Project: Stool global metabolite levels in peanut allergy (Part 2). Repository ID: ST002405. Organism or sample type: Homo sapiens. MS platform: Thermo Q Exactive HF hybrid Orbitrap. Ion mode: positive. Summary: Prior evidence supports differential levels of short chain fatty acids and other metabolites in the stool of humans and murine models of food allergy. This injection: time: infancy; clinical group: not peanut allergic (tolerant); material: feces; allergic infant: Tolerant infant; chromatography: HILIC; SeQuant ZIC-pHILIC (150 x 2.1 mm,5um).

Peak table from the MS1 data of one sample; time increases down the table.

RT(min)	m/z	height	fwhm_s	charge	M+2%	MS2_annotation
8.92	104.0711	3.1e6	15	1	-
8.94	245.1610	5.8e6	10	1	1	C4:0 N-Acyl Arginine, C10H20N4O3 [M+H]+
8.94	288.2028	2.7e6	25	-	-
8.94	238.1293	6.9e5	25	1	-
8.94	230.1030	6.6e5	12	1	-
8.98	206.1026	1.1e6	17	1	-	C8H16NO5+
8.98	227.1141	8.7e5	10	1	8
9.00	84.0814	3.2e6	15	1	-
9.03	130.0864	1.2e8	17	1	-
9.05	118.1096	2.1e6	9	1	-
9.05	118.0631	1.7e6	10	-	-
9.05	227.1141	1.0e6	7	1	-
9.11	246.1092	8.9e5	18	1	-
9.13	118.0866	4.3e8	18	1	-
9.13	72.0815	2.8e7	18	1	-
9.13	124.1003	1.4e7	16	-	-
9.13	119.0838	9.4e5	15	-	-
9.13	246.1074	7.9e5	18	1	-
9.15	118.0633	2.2e6	10	1	-
9.15	118.1109	7.7e5	10	-	-
9.17	146.0813	8.0e6	13	1	-
9.20	217.1547	2.6e7	13	1	-
9.20	118.1099	2.1e6	18	-	-
9.20	218.1572	7.8e5	18	-	-
9.23	147.0767	3.2e6	12	1	-
9.23	250.1399	2.6e6	9	1	-	C9H20N3O5+
9.23	218.1026	1.3e6	12	1	-
9.23	244.1281	9.3e5	18	1	-
9.25	133.0609	7.4e7	14	1	-
9.25	115.0507	2.0e7	14	1	-
9.25	90.0556	4.5e6	11	-	-
9.25	260.1963	1.9e6	16	1	-
9.25	155.0430	1.9e6	11	-	-
9.25	187.1084	7.8e5	12	-	-
9.28	261.1448	2.6e6	19	1	-	C11H21N2O5+
9.28	244.1300	1.1e6	17	1	-
9.28	278.1244	1.0e6	15	1	-	C11H20NO7+
9.28	194.1024	7.7e5	18	-	-
9.30	116.0925	6.9e5	8	-	-
9.33	261.1439	2.3e6	28	1	-	C11H21N2O5+
9.33	218.1128	1.2e6	13	1	-
9.33	194.1029	9.7e5	12	1	-
9.33	278.1221	9.5e5	15	1	-	C11H20NO7+
9.35	116.0928	1.5e6	8	-	-
9.38	116.0482	2.1e6	10	-	-
9.41	70.0659	6.0e6	16	-	-
9.41	117.0683	7.4e5	15	-	-
9.43	116.0710	4.1e8	18	1	-
9.43	122.0847	7.6e7	16	-	-
9.43	146.1177	7.3e6	12	1	-
9.43	203.1394	2.0e6	18	1	-	C9H19N2O3+
9.43	218.1139	1.7e6	19	-	-
9.43	121.0814	1.6e6	13	-	-
9.47	116.0488	1.9e6	12	1	-
9.50	176.1285	8.5e5	14	-	-
9.52	189.1235	1.1e7	14	1	-
9.55	170.0925	2.7e7	13	1	-
9.55	241.1548	4.5e6	13	1	-
9.55	158.0928	1.6e6	18	-	-
9.55	192.0871	8.3e5	17	1	-
9.55	116.0478	7.3e5	8	-	-
9.57	182.0814	1.1e8	16	1	-
9.57	160.0969	4.8e7	20	1	-
9.57	136.0759	4.6e6	10	1	-	C8H10NO+
9.57	123.0445	1.0e6	12	-	-
9.57	142.0867	8.9e5	20	-	-
9.60	165.0549	5.8e6	12	1	-
9.60	192.1086	5.6e6	10	-	-
9.60	272.1137	1.0e6	15	1	-	C12H18NO6+
9.60	248.1230	9.2e5	25	-	-
9.60	187.1082	8.4e5	13	-	-
9.60	252.1068	7.8e5	16	-	-
9.62	177.0873	3.2e6	16	1	-
9.62	231.1700	2.1e6	16	1	-	C11H23N2O3+
9.62	217.1550	1.8e6	15	1	-
9.62	272.1119	1.1e6	12	1	-	C12H18NO6+
9.62	207.0980	9.8e5	18	-	-
9.62	72.0815	9.3e5	20	-	-
9.62	252.1087	7.4e5	18	-	-
9.65	256.0816	4.1e7	16	-	-
9.65	124.0397	5.9e6	15	1	-
9.65	104.0712	2.1e6	16	-	-
9.65	248.1247	8.6e5	20	-	-
9.65	229.0916	7.2e5	7	-	-
9.67	164.0921	1.0e6	13	-	-
9.67	229.2167	8.2e5	10	1	-
9.67	288.2016	7.5e5	25	-	-
9.72	235.1806	9.1e6	22	1	-
9.72	222.0975	7.1e6	19	-	-
9.72	257.0850	1.8e6	15	1	-
9.72	247.1289	7.6e5	16	1	-
9.74	229.1549	2.7e8	18	1	-
9.74	204.0869	8.0e6	14	1	-
9.74	173.0924	3.8e6	14	1	-	C7H12N2O3 [M+H]+
9.74	146.0817	2.9e6	14	1	-
9.74	88.0763	1.2e6	12	-	-
9.74	288.2040	8.7e5	19	1	-
9.74	244.0803	7.7e5	22	-	-
9.74	317.2198	7.3e5	20	1	-
9.77	134.0813	3.2e7	14	1	-
9.77	190.1439	3.0e7	14	1	-
9.77	196.0818	5.8e6	10	-	-	C6H14NO6+
9.77	201.0372	3.0e6	9	1	-
9.77	260.1964	1.4e6	17	1	-	H-Lys-Leu-OH, C12H25N3O3 [M+H]+
9.77	180.0692	1.1e6	11	-	-
9.77	229.2180	1.0e6	16	1	-
9.77	178.0713	8.7e5	13	-	-
9.77	244.1290	8.6e5	13	1	7
9.82	146.1494	1.6e6	6	-	-
9.84	244.0783	6.7e5	22	-	-
9.86	146.0853	2.4e6	6	-	-
9.86	317.2167	7.3e5	22	-	-
9.86	160.0603	6.9e5	21	-	-
9.89	162.1124	4.1e7	16	1	-	C7H16NO3+
9.89	220.1176	8.2e5	25	-	-
9.89	148.0968	7.2e5	15	-	-
9.91	148.0426	3.6e6	15	1	-
9.94	146.0857	3.1e6	9	1	-
9.96	146.1176	7.9e8	16	1	-
9.96	160.1333	5.6e8	17	1	-
9.96	147.1150	1.7e6	16	1	-
9.96	87.0446	7.1e5	14	-	-
9.99	146.1492	3.5e6	11	1	-
9.99	160.1695	2.4e6	19	1	-
9.99	162.0762	2.1e6	14	1	-
9.99	160.0960	1.9e6	11	-	-
9.99	277.0883	1.9e6	17	1	-
9.99	145.6985	8.7e5	14	-	-
9.99	146.5387	7.8e5	16	-	-
10.02	277.0903	1.8e6	14	1	20
10.02	272.1327	1.1e6	18	1	-
10.02	161.1305	1.1e6	15	-	-
10.02	231.1441	7.4e5	15	-	-
10.04	166.0533	4.2e7	14	1	2
10.04	144.1022	7.3e6	25	1	-
10.04	190.1076	7.1e6	11	1	-
10.04	146.1503	2.6e6	7	1	-
10.04	146.0867	2.3e6	9	-	-
10.04	272.1348	1.3e6	12	1	-
10.04	188.0357	8.3e5	12	-	-
10.04	231.1460	6.8e5	18	-	-
10.07	175.1078	3.3e7	15	1	-
10.07	174.0763	1.2e7	13	1	-
10.07	274.1876	3.4e6	14	1	-
10.12	140.0344	9.4e6	20	1	-
10.16	192.0869	2.3e6	13	1	-
10.16	282.1192	7.1e5	12	1	-
10.19	212.0952	1.4e7	72	-	-
10.19	246.1088	5.2e6	12	1	3
10.19	319.1515	1.3e6	12	1	-
10.19	206.1027	7.8e5	17	1	-
10.19	282.1176	7.4e5	17	1	-
10.21	104.0712	5.2e7	15	1	-
10.21	218.1027	7.5e5	14	1	-
10.25	204.0871	2.7e6	14	1	-
10.25	163.0716	2.1e6	18	1	-
10.27	401.0996	7.2e5	13	1	-
10.29	401.1027	6.9e5	12	1	-
10.31	246.1815	5.3e6	14	1	-
10.31	150.0764	9.5e5	34	-	-
10.31	145.0976	8.2e5	14	-	-
10.33	147.0767	2.0e6	12	1	-
10.33	168.0771	1.1e6	12	-	-
10.36	156.5872	3.7e6	14	-	-
10.38	247.1291	1.1e7	19	1	1
10.42	189.1238	1.1e6	12	-	-
10.45	176.0920	2.1e7	25	1	-
10.45	132.0659	4.3e6	14	1	-
10.45	148.0608	7.6e5	12	-	-
10.47	205.0687	3.5e6	15	1	-
10.47	178.0713	1.3e6	15	1	-
10.51	160.0971	8.5e6	22	1	-
10.51	224.1132	2.5e6	21	1	-	C8H18NO6+
10.51	90.0557	1.0e6	12	-	-
10.56	134.0815	1.4e6	15	-	-
10.56	114.0918	9.7e5	52	-	-
10.59	177.5981	3.6e6	14	2	-
10.61	260.1608	1.7e6	11	1	-	C11H22N3O4+
10.61	233.0637	1.3e6	17	1	-
10.63	132.1022	2.8e6	41	-	-
10.63	105.0745	1.2e6	11	1	-
10.63	241.1295	9.7e5	15	1	-
10.63	213.0987	6.6e5	26	-	-
10.68	203.1393	9.4e6	16	1	-
10.68	205.1185	3.7e6	13	1	-
10.68	252.1079	2.1e6	15	1	-
10.76	162.0762	5.4e6	15	1	-
10.76	162.1127	1.7e6	13	1	-
10.78	198.0974	8.1e6	21	1	1
10.78	128.0709	2.9e6	12	1	-
10.78	222.0973	1.7e6	20	-	-
10.78	233.1135	1.5e6	9	1	-
10.78	305.0827	8.4e5	43	1	-
10.81	146.0813	9.4e7	14	1	-
10.81	250.1285	1.7e7	20	1	-
10.81	203.0527	1.3e7	13	1	-
10.81	180.0868	4.2e6	24	1	-
10.81	305.0852	8.9e5	23	1	-
10.81	237.1168	7.1e5	17	1	-
10.88	236.1129	2.6e7	18	1	-
